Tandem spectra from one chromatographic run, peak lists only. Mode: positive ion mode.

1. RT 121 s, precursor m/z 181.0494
very strong (> 50 %)	181.0494
medium (5–20 %)	171.0651 153.0545 65.0392 85.0288 110.0364 125.0599 67.0548
weak (≤ 5 %)	97.0652 93.0339 138.0311 82.0418 142.0261 163.0390 111.0443 95.0496 79.0547 69.0339

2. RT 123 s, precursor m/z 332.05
very strong (> 50 %)	299.0185 316.0212
strong (20–50 %)	300.0220 332.0480
medium (5–20 %)	317.0245 271.0233
weak (≤ 5 %)	301.0266 85.0289

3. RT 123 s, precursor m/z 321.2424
very strong (> 50 %)	109.1013 137.0961 95.0859 133.1012 321.2424 121.1014 123.1168 107.0858
strong (20–50 %)	119.0857 303.2319 81.0704 93.0703 285.2214 147.1166 135.1169 145.1010 105.0702 151.1117

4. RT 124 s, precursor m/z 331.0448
very strong (> 50 %)	299.0185 331.0447
strong (20–50 %)	316.0211
medium (5–20 %)	271.0236 300.0227 111.0445
weak (≤ 5 %)	101.0599

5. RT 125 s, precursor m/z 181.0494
very strong (> 50 %)	153.0544 181.0493
strong (20–50 %)	121.0285
medium (5–20 %)	93.0338 149.0233 171.0649 65.0392 163.0387 79.0547 97.0650 121.1013 157.0107 174.9848 125.0598 84.9600 111.0443 67.0548
weak (≤ 5 %)	93.0702

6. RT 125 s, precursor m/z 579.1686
very strong (> 50 %)	417.1154
strong (20–50 %)	385.0888
medium (5–20 %)	418.1188 579.1689 281.0621 399.1022
weak (≤ 5 %)	189.0151 203.0529 386.0931

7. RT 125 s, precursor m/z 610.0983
very strong (> 50 %)	249.9920
strong (20–50 %)	137.0599 355.9973 181.0492
medium (5–20 %)	279.9663 250.9970 357.0046 208.9892 209.9972 261.9921 370.0126 240.0080 225.9918 374.0079 227.0002 398.0058 292.0021 389.0310

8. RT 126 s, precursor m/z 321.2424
very strong (> 50 %)	109.1014 95.0859 133.1014 137.0960 121.1013 107.0859
strong (20–50 %)	93.0703 321.2428 123.1167 303.2316 119.0857 285.2210 147.1169 135.1168 151.1119 81.0704 145.1013 159.1165

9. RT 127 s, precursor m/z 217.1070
very strong (> 50 %)	155.0702 111.0443
strong (20–50 %)	173.0808 217.1069
medium (5–20 %)	83.0496 101.0600 89.0602 55.0549 129.0547 127.0754 156.0736
weak (≤ 5 %)	87.0445 89.0237 85.0652

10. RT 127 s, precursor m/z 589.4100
very strong (> 50 %)	588.4095 589.4124

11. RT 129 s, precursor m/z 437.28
very strong (> 50 %)	305.0653 437.2812
strong (20–50 %)	273.0391
medium (5–20 %)	306.0687 290.0417 246.0518 241.0129

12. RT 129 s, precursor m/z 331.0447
very strong (> 50 %)	299.0185 331.0446 316.0212
medium (5–20 %)	271.0234 300.0224 317.0248

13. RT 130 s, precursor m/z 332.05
very strong (> 50 %)	299.0184 316.0211
strong (20–50 %)	300.0220 332.0479
medium (5–20 %)	317.0245 271.0235 272.0269
weak (≤ 5 %)	301.0252

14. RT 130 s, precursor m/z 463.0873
very strong (> 50 %)	331.0448
strong (20–50 %)	299.0185
medium (5–20 %)	332.0481 316.0212

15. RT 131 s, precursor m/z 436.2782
very strong (> 50 %)	436.2783 305.0654
medium (5–20 %)	273.0393 246.0524 290.0422
weak (≤ 5 %)	241.0129

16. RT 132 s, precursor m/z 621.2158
very strong (> 50 %)	621.2148 220.0342
strong (20–50 %)	365.0841
medium (5–20 %)	383.0948 204.0760
weak (≤ 5 %)	381.0784 181.0497 176.0443 351.0707 337.0890 439.1201 221.0382 423.1248 347.0727

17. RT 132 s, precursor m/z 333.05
very strong (> 50 %)	300.0217
strong (20–50 %)	317.0244 301.0241
medium (5–20 %)	333.0501 318.0267 272.0267 299.0181
weak (≤ 5 %)	114.0913

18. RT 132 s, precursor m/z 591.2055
very strong (> 50 %)	591.2051 190.0235
strong (20–50 %)	335.0738
medium (5–20 %)	573.3623 204.0755 409.1115 353.0851 307.0797 351.0697
weak (≤ 5 %)	393.1155 146.0340

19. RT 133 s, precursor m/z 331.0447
very strong (> 50 %)	299.0185 331.0448
strong (20–50 %)	316.0212
medium (5–20 %)	271.0237 300.0227
weak (≤ 5 %)	64.0392 317.0251

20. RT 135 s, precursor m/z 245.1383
very strong (> 50 %)	97.1015 125.0962
strong (20–50 %)	83.0860 55.0549 107.0858 57.0342 189.1120
medium (5–20 %)	67.0548 171.1014 69.0341 79.0548 245.1382 81.0703 135.0804 126.0995 98.1047 93.0702
weak (≤ 5 %)	153.0907

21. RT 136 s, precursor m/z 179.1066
very strong (> 50 %)	179.1065 133.1012
strong (20–50 %)	107.0858 161.0960
medium (5–20 %)	134.9561 93.0702 150.9509 105.0701 174.9851 121.0649 157.0107 119.0857
weak (≤ 5 %)	152.9664 91.0545 155.9746 61.0113 134.1043 135.1169

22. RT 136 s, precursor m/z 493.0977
very strong (> 50 %)	346.0318 361.0554
medium (5–20 %)	362.0584 347.0347 328.0209
weak (≤ 5 %)	329.0283

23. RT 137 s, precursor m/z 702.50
very strong (> 50 %)	702.4965
weak (≤ 5 %)	64.2197

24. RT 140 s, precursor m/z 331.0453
very strong (> 50 %)	299.0191 331.0453
strong (20–50 %)	316.0219
medium (5–20 %)	271.0240 300.0230
weak (≤ 5 %)	317.0249

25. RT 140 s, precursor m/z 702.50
very strong (> 50 %)	702.4982
weak (≤ 5 %)	63.7398 63.7358 63.7423

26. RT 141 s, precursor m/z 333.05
very strong (> 50 %)	300.0224 317.0251
strong (20–50 %)	301.0248 333.0507
medium (5–20 %)	318.0272 272.0273 299.0190
weak (≤ 5 %)	273.0296

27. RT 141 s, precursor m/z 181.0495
very strong (> 50 %)	181.0495
strong (20–50 %)	153.0546
medium (5–20 %)	171.0652 65.0392 85.0289 110.0365 125.0598 93.0339 97.0652
weak (≤ 5 %)	67.0549 82.0418 138.0311 111.0446 142.0261 121.0287 95.0496 149.0235 79.0547

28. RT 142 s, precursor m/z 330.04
very strong (> 50 %)	299.0186 316.0213
medium (5–20 %)	271.0236
weak (≤ 5 %)	315.0135

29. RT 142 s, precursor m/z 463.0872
very strong (> 50 %)	331.0446
strong (20–50 %)	299.0184
medium (5–20 %)	332.0478 316.0213
weak (≤ 5 %)	300.0220

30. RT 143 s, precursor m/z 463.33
very strong (> 50 %)	331.0449 463.3255
strong (20–50 %)	299.0186
medium (5–20 %)	332.0483 316.0213 300.0223
weak (≤ 5 %)	114.0917

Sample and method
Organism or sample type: Euphorbiaceae
Mass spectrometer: Q-Exactive Plus
Preparation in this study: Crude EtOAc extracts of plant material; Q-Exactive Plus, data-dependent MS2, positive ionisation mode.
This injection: extract: ethyl acetate; method: Q-Exactive Plus, ddMS2, positive mode; setting: New Caledonia; material: plant crude extract
Study: New Caledonian Euphorbiaceae part1
